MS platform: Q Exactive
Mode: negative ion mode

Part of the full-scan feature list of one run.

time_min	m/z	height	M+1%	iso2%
12.37	191.020	2.7e7	7	-
12.37	111.009	1.9e6	-	-
12.37	294.994	5.4e5	-	-
12.53	481.978	1.3e6	10	4
12.60	360.058	6.0e5	15	-
12.65	247.010	1.6e6	9	3
12.68	175.025	1.4e7	7	1
12.75	390.069	6.2e5	17	4
12.76	129.020	1.9e6	-	-
12.81	173.010	1.9e6	6	-
12.86	176.029	6.1e5	-	-
12.86	145.015	5.5e5	-	-
12.98	304.062	6.1e5	10	6
13.02	94.981	2.1e6	-	-
13.07	129.020	1.5e6	-	-
13.09	94.981	2.1e6	-	-
13.14	116.983	8.1e5	-	-
13.17	543.952	6.3e5	27	-
13.22	521.984	1.1e6	-	-
13.22	94.981	2.2e6	-	-
13.40	189.005	2.2e6	6	1
13.82	127.004	1.8e6	6	1
13.84	129.020	1.4e6	-	-
13.84	99.009	7.2e5	-	-
13.84	145.015	6.7e5	6	-
13.90	94.981	2.2e6	-	-
13.90	342.045	8.7e5	12	3
13.92	320.063	1.2e7	13	2
13.92	302.053	4.5e6	12	-
13.95	240.052	6.0e5	12	-
14.05	94.981	2.1e6	-	-
14.10	173.105	2.5e6	6	-
14.18	183.113	1.2e6	-	-
14.28	94.981	2.1e6	-	-
14.36	129.020	1.2e6	-	-
14.43	94.981	2.0e6	-	-
14.51	129.020	1.1e6	-	-
14.69	94.981	2.0e6	-	-
14.72	129.020	8.5e5	-	-
14.82	129.020	9.1e5	-	-
